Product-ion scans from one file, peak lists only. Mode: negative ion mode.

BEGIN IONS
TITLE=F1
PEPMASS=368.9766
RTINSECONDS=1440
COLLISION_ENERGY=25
96.959 1
112.984 1
118.992 13
126.904 3
164.926 4
168.988 100
169.992 2
174.955 2
196.983 1
202.951 2
218.985 21
229.967 2
311.168 2
368.976 46
END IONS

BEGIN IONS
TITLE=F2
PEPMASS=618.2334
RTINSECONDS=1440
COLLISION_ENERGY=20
315.048 2
483.202 3
550.245 100
551.248 23
572.217 2
582.181 2
618.231 4
END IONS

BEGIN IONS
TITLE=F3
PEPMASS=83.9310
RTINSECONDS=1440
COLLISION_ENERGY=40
55.019 1
83.931 100
END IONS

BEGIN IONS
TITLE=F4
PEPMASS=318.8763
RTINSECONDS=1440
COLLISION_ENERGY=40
92.905 13
94.917 5
95.918 1
99.925 1
102.933 1
108.899 4
112.985 2
114.990 1
116.928 3
120.911 3
126.881 3
126.905 2
136.895 100
137.892 5
138.906 5
139.908 2
146.961 3
190.852 2
192.849 2
231.844 2
END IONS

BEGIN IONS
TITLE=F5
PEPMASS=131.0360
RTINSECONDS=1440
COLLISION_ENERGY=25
85.029 1
87.045 1
88.040 1
103.017 1
104.025 2
131.036 100
END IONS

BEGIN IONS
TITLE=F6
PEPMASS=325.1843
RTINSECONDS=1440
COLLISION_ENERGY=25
174.955 1
245.081 1
325.184 100
END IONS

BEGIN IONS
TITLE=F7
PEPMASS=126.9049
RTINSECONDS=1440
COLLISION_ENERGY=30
126.905 100
END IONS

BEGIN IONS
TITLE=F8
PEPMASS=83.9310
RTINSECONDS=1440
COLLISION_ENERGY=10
55.019 1
83.931 100
END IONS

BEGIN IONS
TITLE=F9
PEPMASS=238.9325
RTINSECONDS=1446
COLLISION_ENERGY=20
102.957 100
108.899 1
112.985 9
116.928 3
120.899 3
170.959 2
194.906 4
195.103 2
195.139 1
END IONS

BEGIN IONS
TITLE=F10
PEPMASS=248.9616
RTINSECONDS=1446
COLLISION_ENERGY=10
100.933 2
112.985 100
152.978 2
154.974 3
180.900 3
180.973 7
204.932 1
248.960 3
END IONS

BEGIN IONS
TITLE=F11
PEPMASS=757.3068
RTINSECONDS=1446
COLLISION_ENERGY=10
757.306 100
END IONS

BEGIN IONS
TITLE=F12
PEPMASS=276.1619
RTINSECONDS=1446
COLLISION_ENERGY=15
276.161 100
END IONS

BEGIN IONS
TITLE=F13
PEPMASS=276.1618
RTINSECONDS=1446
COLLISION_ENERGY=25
233.155 1
276.161 100
END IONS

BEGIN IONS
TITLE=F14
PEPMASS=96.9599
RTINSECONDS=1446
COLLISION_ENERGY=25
78.959 5
79.957 5
96.960 100
END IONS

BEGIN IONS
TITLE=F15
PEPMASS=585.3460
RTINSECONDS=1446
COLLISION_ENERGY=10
313.881 1
585.344 100
END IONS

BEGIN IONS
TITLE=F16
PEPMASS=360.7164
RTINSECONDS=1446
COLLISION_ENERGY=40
61.988 2
89.024 1
126.905 100
293.179 1
360.715 53
END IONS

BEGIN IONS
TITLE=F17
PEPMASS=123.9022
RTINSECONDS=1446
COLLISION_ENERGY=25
57.975 1
87.925 1
95.013 1
108.027 1
123.902 100
END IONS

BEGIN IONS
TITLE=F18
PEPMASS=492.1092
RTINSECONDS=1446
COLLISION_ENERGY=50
79.956 2
80.964 1
96.959 20
166.865 2
182.880 2
184.876 41
185.875 2
202.842 5
202.886 20
203.850 3
203.886 1
217.865 6
218.857 2
220.852 100
221.852 5
222.927 1
244.889 1
258.904 2
367.158 10
393.173 2
395.189 2
END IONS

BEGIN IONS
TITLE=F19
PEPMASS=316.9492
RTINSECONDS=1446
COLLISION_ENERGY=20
112.985 100
136.910 4
180.900 3
180.973 7
END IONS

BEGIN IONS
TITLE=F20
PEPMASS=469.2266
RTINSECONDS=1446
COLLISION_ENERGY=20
96.958 1
264.855 1
401.087 1
469.226 100
END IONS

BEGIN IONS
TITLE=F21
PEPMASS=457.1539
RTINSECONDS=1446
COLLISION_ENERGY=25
79.956 13
80.964 9
96.959 4
115.039 1
116.927 1
152.995 3
160.904 1
174.955 1
184.876 1
194.943 1
217.865 1
219.862 1
220.853 16
221.852 1
222.849 12
258.905 2
299.164 1
301.180 1
313.144 6
343.154 5
345.170 25
346.174 3
360.158 1
375.181 12
376.185 2
377.197 16
378.200 2
382.178 1
389.042 3
397.168 1
399.142 1
400.083 6
410.247 1
457.155 100
END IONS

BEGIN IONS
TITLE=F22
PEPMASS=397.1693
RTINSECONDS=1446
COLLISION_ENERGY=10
112.985 1
187.007 1
192.929 3
260.916 2
328.903 4
397.169 100
END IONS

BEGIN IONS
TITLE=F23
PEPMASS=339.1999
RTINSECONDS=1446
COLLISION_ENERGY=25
112.984 1
146.938 1
339.199 100
END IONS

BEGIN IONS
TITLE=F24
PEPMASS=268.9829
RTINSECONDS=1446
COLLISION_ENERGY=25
68.995 7
118.992 10
126.904 13
189.055 1
200.880 1
268.983 100
END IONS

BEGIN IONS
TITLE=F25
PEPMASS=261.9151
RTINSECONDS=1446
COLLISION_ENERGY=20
91.931 2
93.947 2
102.933 4
103.931 20
104.929 2
105.947 6
112.985 3
116.928 3
119.926 4
126.905 3
131.937 2
146.923 3
147.921 100
148.918 3
149.937 67
173.871 3
193.926 11
223.839 1
234.008 1
END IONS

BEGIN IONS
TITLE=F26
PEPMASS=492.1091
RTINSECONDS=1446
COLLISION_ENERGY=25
220.853 7
367.158 21
393.173 1
395.189 2
411.184 2
425.117 30
454.138 2
456.132 100
457.134 21
492.109 37
END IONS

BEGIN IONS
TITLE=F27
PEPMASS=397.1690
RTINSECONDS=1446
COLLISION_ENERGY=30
79.956 1
96.959 17
102.932 2
112.984 1
130.939 1
146.922 5
187.006 8
192.928 1
265.144 2
339.199 3
397.168 100
END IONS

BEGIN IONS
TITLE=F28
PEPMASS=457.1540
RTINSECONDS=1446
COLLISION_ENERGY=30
79.956 95
80.964 50
83.049 5
96.959 13
152.995 7
160.905 3
174.955 6
182.057 7
184.052 5
184.875 2
200.947 1
204.838 2
217.865 2
219.862 2
220.853 63
221.852 9
222.849 55
258.905 4
269.154 7
299.164 5
301.180 2
311.128 5
313.144 28
343.154 14
344.158 4
345.170 96
346.174 15
360.157 12
362.173 12
375.181 31
376.183 5
377.197 32
397.168 4
400.083 15
439.173 7
457.155 100
END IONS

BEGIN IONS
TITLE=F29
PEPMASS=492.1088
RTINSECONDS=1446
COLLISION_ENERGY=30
96.959 2
154.894 1
202.843 1
217.865 4
220.852 42
221.852 2
231.881 1
258.905 1
367.158 37
393.173 2
395.190 3
413.074 2
425.117 18
454.136 2
456.132 100
457.134 22
492.109 9
END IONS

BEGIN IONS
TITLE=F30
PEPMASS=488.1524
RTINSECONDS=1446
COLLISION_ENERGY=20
284.932 2
488.151 100
END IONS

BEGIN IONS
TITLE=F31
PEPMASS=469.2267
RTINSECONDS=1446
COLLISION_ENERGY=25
96.959 4
112.984 1
469.226 100
END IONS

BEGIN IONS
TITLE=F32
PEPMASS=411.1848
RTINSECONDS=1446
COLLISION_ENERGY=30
79.956 1
96.959 11
332.132 1
411.184 100
END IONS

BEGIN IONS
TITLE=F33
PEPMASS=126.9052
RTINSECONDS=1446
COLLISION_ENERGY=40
55.030 1
126.905 100
END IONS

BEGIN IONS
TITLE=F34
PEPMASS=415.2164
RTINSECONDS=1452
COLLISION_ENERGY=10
414.193 1
415.181 1
415.216 100
END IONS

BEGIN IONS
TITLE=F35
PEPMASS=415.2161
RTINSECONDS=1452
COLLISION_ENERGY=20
414.193 1
415.181 1
415.216 100
END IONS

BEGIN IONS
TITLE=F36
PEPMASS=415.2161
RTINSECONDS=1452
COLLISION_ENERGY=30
96.959 3
415.216 100
END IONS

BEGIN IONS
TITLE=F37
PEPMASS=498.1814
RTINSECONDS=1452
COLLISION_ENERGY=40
119.947 1
125.873 25
418.213 22
450.203 2
453.182 100
454.184 3
END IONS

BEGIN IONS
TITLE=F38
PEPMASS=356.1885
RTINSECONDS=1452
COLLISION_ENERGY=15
220.871 1
356.187 100
END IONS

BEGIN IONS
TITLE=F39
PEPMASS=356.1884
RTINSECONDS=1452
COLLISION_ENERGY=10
288.858 1
356.187 100
END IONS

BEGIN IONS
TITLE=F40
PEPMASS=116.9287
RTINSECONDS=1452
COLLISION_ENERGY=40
99.926 100
116.928 13
END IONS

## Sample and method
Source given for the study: Homo sapiens
Study: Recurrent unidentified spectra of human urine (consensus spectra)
